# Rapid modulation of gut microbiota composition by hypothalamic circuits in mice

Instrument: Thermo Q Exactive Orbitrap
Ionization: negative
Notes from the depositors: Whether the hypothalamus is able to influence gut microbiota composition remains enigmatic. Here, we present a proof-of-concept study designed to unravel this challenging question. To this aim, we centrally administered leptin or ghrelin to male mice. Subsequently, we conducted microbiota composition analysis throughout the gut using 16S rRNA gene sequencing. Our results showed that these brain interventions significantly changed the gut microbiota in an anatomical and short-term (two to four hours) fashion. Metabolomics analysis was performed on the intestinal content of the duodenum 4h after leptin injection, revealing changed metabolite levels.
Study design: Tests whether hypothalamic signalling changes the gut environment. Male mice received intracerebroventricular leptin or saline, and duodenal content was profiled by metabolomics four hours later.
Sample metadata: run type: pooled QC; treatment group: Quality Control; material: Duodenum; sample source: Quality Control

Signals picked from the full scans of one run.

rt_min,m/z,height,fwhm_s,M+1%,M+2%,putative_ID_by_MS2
9.63,133.0155,3.4e7,80,4,-,
9.63,208.9352,1.5e6,13,-,-,
9.63,116.0730,8.2e5,16,-,-,
9.63,128.9343,7.6e5,83,-,-,
9.68,305.0179,1.9e6,13,-,-,
9.68,343.1988,1.8e6,13,16,-,
9.68,379.1754,1.5e6,13,17,35,
9.68,231.1353,1.0e6,19,-,-,
9.74,164.8371,6.5e6,13,-,-,
9.74,217.1198,3.0e6,16,11,-,
9.74,258.1457,1.3e6,13,9,-,
9.74,244.1303,1.0e6,13,-,-,
9.79,251.1037,1.9e6,13,14,-,
9.84,91.0043,1.7e8,29,-,-,
9.84,215.0335,4.5e7,13,6,32,
9.84,124.0086,8.5e6,13,-,-,
9.84,259.1296,9.6e5,13,-,-,
9.90,225.0621,3.8e7,13,7,2,
9.90,179.0571,2.3e7,13,6,1,
9.90,180.0676,1.0e7,10,9,-,
9.90,89.0251,7.3e6,106,4,5,
9.90,61.9883,7.0e6,19,-,-,
9.90,242.0520,6.3e6,16,6,1,
9.90,161.0466,2.6e6,13,6,-,
9.90,119.0362,2.1e6,13,-,-,
9.90,113.0258,1.7e6,13,-,-,
9.90,101.0254,1.4e6,13,-,-,
9.90,71.0139,1.2e6,16,-,-,
9.90,322.1408,1.0e6,13,-,-,
9.90,288.1563,9.1e5,19,12,-,
9.95,190.0947,9.0e5,10,-,-,
9.95,529.2619,7.6e5,13,25,-,
10.00,92.0076,4.1e6,136,-,-,
10.00,134.0188,1.5e6,48,-,-,
10.00,91.0018,1.1e6,110,-,-,
10.06,152.0495,1.8e6,13,5,25,
10.06,245.9842,1.4e6,22,-,-,
10.06,251.1037,9.2e5,13,-,-,
10.06,140.9873,8.4e5,83,-,-,
10.06,163.0816,8.2e5,13,-,-,
10.11,80.9753,3.7e7,16,-,-,
10.11,82.9724,1.5e7,13,1,-,
10.11,162.8402,7.1e6,19,-,-,
10.11,117.0206,4.1e6,48,5,-,
10.11,128.0366,2.6e6,51,-,-,
10.11,130.0885,2.3e6,41,-,-,
10.11,164.8371,2.1e6,22,-,-,
10.11,197.8085,1.7e6,16,-,-,
10.11,115.0049,1.4e6,83,-,-,
10.11,195.8115,1.3e6,16,-,-,
10.11,91.0015,1.3e6,22,-,-,
10.11,174.0416,1.2e6,13,-,-,
10.11,116.0730,8.1e5,32,-,-,
10.16,315.1674,8.6e5,13,-,-,
10.22,182.9974,3.0e6,16,-,-,
10.22,101.0254,2.9e6,16,-,-,
10.27,232.9313,1.1e6,64,20,-,
10.27,337.0441,9.7e5,10,-,-,C10H14N2O9P-
10.32,231.9320,1.2e7,67,-,-,
10.32,152.9969,1.5e6,13,4,-,
10.32,187.9426,1.2e6,64,-,-,
10.37,254.9816,5.2e6,16,6,4,
10.37,185.0229,2.8e6,13,-,-,
10.43,173.0940,8.3e5,13,10,-,
10.48,91.0043,2.0e8,19,-,-,
10.48,61.9882,5.4e6,22,-,-,
10.48,366.0800,3.5e6,9,-,-,
10.48,309.0583,1.1e6,13,-,-,
10.48,111.0213,1.0e6,80,-,-,
10.53,206.1039,1.7e6,19,8,-,
10.53,148.0449,9.8e5,70,-,-,
10.64,217.1198,2.1e6,9,-,-,
10.69,92.0076,4.7e6,32,-,-,
10.80,128.9609,1.0e8,16,2,8,
10.80,296.8822,5.9e6,13,4,20,
10.80,212.9215,5.7e6,16,-,-,
10.80,380.8437,2.5e6,13,7,32,
10.80,464.8048,8.4e5,13,-,-,
10.80,214.9196,7.7e5,13,-,-,
10.96,124.0086,2.2e8,13,2,5,
10.96,91.0043,2.1e8,35,2,-,
10.96,249.0221,1.9e7,10,-,-,C4H13N2O6S2-
10.96,207.9693,9.6e6,10,-,-,
10.96,125.0080,1.7e6,10,-,-,
10.96,79.9572,1.1e6,10,-,-,
11.01,91.0017,1.6e6,80,-,-,
11.06,387.1144,4.3e6,13,14,3,
11.06,466.1232,3.4e6,13,-,-,
11.06,404.1046,2.6e6,10,-,-,
11.06,130.0521,8.3e5,16,-,-,
11.12,133.0154,3.7e7,10,4,1,
11.12,331.1622,9.8e5,10,-,-,
11.12,304.1512,7.7e5,10,-,-,
11.17,118.0523,6.6e7,13,5,1,
11.17,123.0627,1.2e7,13,-,-,
11.17,231.9318,3.6e6,16,-,-,
11.17,135.0311,2.5e6,16,4,3,
11.17,186.0391,1.2e6,10,-,-,
11.17,117.0206,1.2e6,38,-,-,
11.17,126.9371,9.7e5,16,-,-,
11.17,115.0049,8.6e5,32,-,-,
11.17,105.0204,8.1e5,19,-,-,
11.28,130.0634,8.9e7,13,5,-,
11.28,88.0410,2.1e7,13,3,-,
11.28,176.0685,2.3e6,13,-,-,
11.28,198.0502,1.0e6,16,-,-,
11.33,133.0155,2.1e7,13,-,-,
11.33,245.0432,7.5e6,13,-,-,C6H14O8P-
11.38,110.9866,4.9e6,13,-,-,
11.38,203.1042,8.2e5,10,-,-,
11.44,91.0043,2.1e8,32,-,-,
11.44,159.0785,2.5e6,13,-,-,
11.44,108.0136,1.7e6,16,-,-,
11.49,133.0155,2.8e7,10,-,-,
11.54,146.0471,7.1e7,10,5,-,
11.54,128.0366,4.0e6,26,6,-,
11.54,214.0338,2.0e6,13,-,-,
11.60,306.0764,8.3e6,13,9,-,
11.60,328.0584,4.9e6,10,-,-,
11.60,236.0154,1.9e6,13,-,-,
11.65,112.9869,2.1e8,19,2,1,
11.65,180.9740,4.5e7,19,3,1,
11.65,248.9605,4.3e7,26,4,1,
11.65,316.9480,2.5e7,13,5,2,
11.65,384.9353,1.2e7,13,6,2,
11.65,452.9224,7.3e6,13,8,3,
11.65,588.8972,2.9e6,13,11,4,
11.65,656.8855,1.7e6,13,11,-,
11.65,724.8737,9.9e5,13,-,-,
11.70,520.9091,4.2e6,13,10,3,
11.70,225.0619,1.4e6,16,9,-,
11.70,112.9911,1.3e6,16,-,-,
11.70,112.9829,1.1e6,19,-,-,
11.81,281.0365,1.1e6,10,-,-,
11.87,145.0631,8.4e6,13,-,-,
11.87,213.0499,2.9e6,10,-,-,
11.87,112.0529,1.6e6,32,-,-,
11.97,129.9770,8.9e5,16,-,-,
12.02,131.0474,1.3e7,13,4,1,
12.02,104.0364,7.7e6,13,3,-,
12.02,172.0237,1.6e6,13,-,-,
12.02,189.0137,9.8e5,10,-,-,
12.02,108.0436,9.4e5,13,-,-,
12.02,199.0343,8.9e5,13,-,-,
12.08,231.0182,4.6e6,10,-,-,
12.08,171.0074,2.6e6,13,3,-,
12.08,93.0086,2.1e6,147,-,-,
12.13,132.0315,8.1e6,13,4,-,
12.13,61.9883,2.9e6,16,-,-,
12.13,137.0418,9.6e5,13,-,-,
12.18,91.0017,1.3e6,32,-,-,
12.29,91.0044,1.9e8,16,-,-,
12.29,112.0530,1.9e6,26,-,-,
12.29,359.1686,8.7e5,13,-,-,
12.40,146.9671,2.7e6,29,-,-,
12.45,61.9883,4.3e6,26,-,-,
12.51,91.0044,2.0e8,42,2,-,
12.51,175.0733,9.5e5,19,6,-,
12.61,174.0893,6.1e6,13,5,-,
12.61,131.0838,1.5e6,13,-,-,
12.61,237.0843,1.0e6,13,-,-,
12.72,214.0493,2.4e7,13,5,-,
12.77,91.0044,2.2e8,29,2,-,
12.77,133.0155,1.0e7,23,-,-,
12.94,133.0155,1.5e7,51,4,1,
12.94,96.9704,2.0e6,32,-,-,
12.99,195.0517,1.2e6,90,8,-,C6H11O7-
12.99,205.0836,1.0e6,19,7,-,
13.10,231.9319,1.6e6,51,-,-,
13.26,146.9671,1.9e6,26,-,-,
13.26,91.0016,1.5e6,42,-,-,
13.31,61.9883,5.2e6,45,-,-,
13.31,245.9842,1.3e6,64,-,-,
13.47,302.1012,5.5e7,13,10,2,C9H21NO8P-
13.47,242.0801,5.5e6,13,8,-,C7H17NO6P-
13.47,92.0076,4.7e6,16,-,-,
13.47,559.2043,2.7e6,13,16,-,
13.58,128.0366,5.0e6,45,5,1,
13.68,231.9319,1.3e6,64,-,-,
13.84,61.9883,5.7e6,29,-,-,
13.89,112.0529,2.7e6,26,-,-,
13.95,191.0681,1.4e6,13,-,-,
14.11,146.9671,3.5e6,51,-,-,
14.16,61.9883,6.0e6,29,-,-,
14.32,92.0077,4.7e6,54,-,-,
14.32,160.8431,2.0e6,25,2,95,
14.32,187.8618,1.0e6,25,-,-,
14.37,80.9753,2.5e6,48,-,-,
14.59,91.0016,1.6e6,35,-,-,
14.59,117.0206,1.2e6,51,5,-,
14.59,82.9724,8.8e5,22,-,-,
14.64,91.0043,2.0e8,16,2,-,
14.64,228.0648,1.5e7,19,6,1,
14.64,112.0529,3.8e6,90,4,2,
14.64,168.0441,2.3e6,19,4,-,
14.64,111.0213,1.7e6,29,5,-,
14.64,207.0516,1.6e6,32,9,-,
14.90,146.9671,8.6e5,13,-,-,
15.07,194.9282,3.6e7,13,-,-,
15.07,96.9609,1.4e7,16,-,-,
